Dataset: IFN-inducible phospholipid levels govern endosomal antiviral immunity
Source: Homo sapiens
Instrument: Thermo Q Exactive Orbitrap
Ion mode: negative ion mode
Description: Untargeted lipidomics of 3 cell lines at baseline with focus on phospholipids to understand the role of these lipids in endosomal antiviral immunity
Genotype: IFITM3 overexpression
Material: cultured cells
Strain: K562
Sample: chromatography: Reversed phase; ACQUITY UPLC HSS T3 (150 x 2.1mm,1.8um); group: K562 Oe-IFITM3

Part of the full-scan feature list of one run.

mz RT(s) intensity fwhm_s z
188.093 140 5.0e3 13 -
384.968 140 4.4e3 56 -
227.141 140 4.2e3 12 -
228.161 140 4.0e3 26 -
183.114 140 1.9e4 111 -
222.125 140 1.2e4 46 -
203.094 140 1.1e4 73 -
182.093 140 1.0e4 90 -
177.078 140 7.5e3 57 -
158.886 140 3.8e3 14 -
179.102 141 7.7e3 108 -
166.062 141 7.7e3 30 -
171.114 141 5.3e3 71 -
243.197 141 5.1e3 17 -
239.141 141 4.8e3 49 -
218.094 141 4.3e3 18 -
294.147 141 4.1e3 12 -
165.086 141 3.9e3 7 -
156.103 141 3.8e3 15 -
178.948 141 5.7e3 189 -
268.237 142 3.8e3 4 -
293.250 142 5.5e3 8 -
187.062 142 5.0e3 9 -
1380.995 142 4.5e3 15 -
392.967 142 4.4e3 6 -
255.074 143 4.5e3 40 -
218.999 143 4.2e3 38 -
238.157 143 3.8e3 15 -
270.976 143 4.7e3 18 -
232.870 144 4.7e3 32 -
398.983 144 4.3e3 9 -
311.137 144 4.0e3 27 -
207.125 144 3.9e3 10 -
158.893 144 1.6e4 13 -
194.938 144 4.1e3 23 -
159.885 144 3.8e3 11 -
152.082 145 7.1e3 109 -
204.941 145 6.4e3 88 -
211.063 145 4.1e3 12 -
151.087 146 2.2e4 78 -
159.067 146 1.3e4 120 -
184.859 146 4.7e3 29 -
281.897 146 4.3e3 10 -
437.854 146 4.3e3 11 -
155.046 146 4.1e3 12 -
203.023 146 2.0e4 188 -
189.008 146 7.0e3 163 -
379.949 146 6.2e3 10 -
237.972 146 5.3e3 16 -
203.905 146 4.8e3 79 -
209.130 147 1.1e4 102 -
160.976 147 5.4e3 19 -
152.046 147 4.5e3 38 -
163.087 147 1.6e4 112 -
166.098 147 1.5e4 116 -
260.141 147 4.4e3 3 -
298.248 147 4.3e3 25 -
188.888 147 4.2e3 20 -
305.024 148 5.0e3 22 -
218.959 149 4.9e3 7 -
237.187 149 4.6e3 5 -
250.867 149 4.4e3 8 -
365.933 149 4.1e3 11 -
271.193 149 4.1e3 18 -
259.121 149 3.8e3 9 -
192.067 150 4.9e3 5 -
238.976 150 4.0e3 56 -
301.168 150 3.9e3 8 -
224.954 151 4.7e3 15 -
202.940 151 4.3e3 20 -
174.934 152 8.8e3 38 -
219.126 152 6.6e3 48 -
241.073 152 5.3e3 21 -
237.972 152 4.1e3 4 -
284.163 152 4.1e3 33 -
188.093 152 4.0e3 6 -
293.250 152 3.9e3 8 -
158.893 152 1.6e4 9 -
206.094 152 1.0e4 71 -
216.125 152 7.3e3 74 -
206.906 152 6.0e3 78 -
263.152 152 5.9e3 92 -
392.967 152 4.7e3 12 -
193.087 152 4.6e3 8 -
199.109 152 4.4e3 26 -
175.962 152 4.0e3 17 -
222.089 153 4.6e3 56 -
207.125 153 4.0e3 11 -
459.920 153 4.5e3 13 -
1281.004 153 4.1e3 11 -
369.160 153 4.0e3 4 -
1365.979 154 4.7e3 5 -
175.952 154 4.6e3 35 -
270.976 154 4.2e3 7 -
150.001 154 2.5e4 5 -
393.964 154 6.0e3 50 -
247.121 154 5.3e3 34 -
217.854 155 5.5e3 16 -
258.902 155 5.1e3 62 -
248.141 155 9.0e3 27 -
255.248 155 5.4e3 11 -
262.926 155 4.6e3 20 -
239.141 155 4.5e3 37 -
177.067 155 3.9e3 16 -
188.083 156 1.2e4 110 -
180.114 156 6.7e3 29 -
238.120 156 6.1e3 73 -
266.152 156 5.9e3 9 -
233.105 156 5.2e3 51 -
198.078 156 4.5e3 6 -
191.984 156 2.2e4 152 -
186.114 156 4.4e3 37 -
209.155 156 4.4e3 6 -
336.880 156 3.8e3 5 -
240.969 157 1.0e4 122 -
237.975 157 6.2e3 13 -
243.136 157 6.0e3 55 -
244.121 157 4.2e3 30 -
158.893 158 1.6e4 4 -
223.109 158 4.1e3 15 -
237.136 158 4.1e3 4 -
181.098 159 1.8e4 109 -
271.193 159 1.1e4 4 -
160.976 159 5.5e3 10 -
168.066 159 5.4e3 66 -
362.902 159 4.6e3 7 -
408.171 159 7.1e3 4 -
358.945 159 5.7e3 83 -
255.248 159 5.3e3 6 -
158.090 159 4.9e3 115 -
218.959 159 4.6e3 22 -
342.895 159 4.5e3 5 -
197.093 160 1.5e4 119 -
241.040 160 1.2e4 4 -
225.026 160 9.3e3 4 -
250.157 160 7.0e3 43 -
182.082 160 6.8e3 69 -
225.008 160 4.7e3 5 -
164.071 160 4.3e3 64 -
218.094 160 3.8e3 8 -
232.121 160 3.8e3 6 -
235.962 160 3.8e3 8 -
158.939 161 2.9e4 80 -
162.931 161 2.4e4 150 -
166.087 161 1.3e4 107 -
202.026 161 1.3e4 101 -
224.028 161 1.2e4 4 -
212.104 161 1.1e4 33 -
157.052 161 9.7e3 96 -
168.103 161 7.6e3 31 -
180.078 161 7.5e3 99 -
234.125 161 7.3e3 71 -
179.094 161 6.4e3 96 -
164.046 161 5.6e3 47 -
228.125 161 5.1e3 79 -
252.136 161 5.0e3 44 -
157.126 161 4.0e3 8 -
246.982 161 3.9e3 6 -
305.055 162 2.1e4 5 -
285.121 162 1.9e4 4 -
262.063 162 1.4e4 5 -
243.034 162 1.2e4 4 -
401.074 162 1.1e4 4 -
259.050 162 9.6e3 3 -
271.105 162 9.5e3 5 -
307.050 162 8.6e3 4 -
174.067 162 7.8e3 17 -
297.005 162 7.1e3 4 -
190.986 162 6.8e3 69 -
387.059 162 5.5e3 3 -
153.092 162 5.5e3 157 -
283.168 162 4.7e3 21 -
221.105 162 4.4e3 37 -
227.208 162 4.1e3 6 -
295.265 162 4.1e3 56 -
201.941 162 4.0e3 41 -
158.893 162 1.7e4 5 -
192.114 162 1.2e4 120 -
224.141 162 9.2e3 15 -
402.072 162 6.9e3 5 -
289.168 162 5.3e3 112 -
198.089 162 4.8e3 15 -
325.313 162 4.1e3 8 -
151.087 163 1.9e4 53 -
208.950 163 1.6e4 123 -
217.110 163 1.5e4 42 -
254.960 163 6.5e3 32 -
370.924 163 5.9e3 49 -
178.062 163 5.7e3 109 -
205.963 163 4.8e3 15 -
298.933 163 4.2e3 21 -
249.150 163 4.1e3 5 -
224.105 163 4.1e3 22 -
169.123 164 8.7e3 99 -
180.103 164 5.4e3 28 -
201.859 165 6.1e3 93 -
186.122 165 4.2e3 24 -
152.035 165 3.8e3 9 -
195.103 165 5.0e3 64 -
398.983 165 4.9e3 38 -
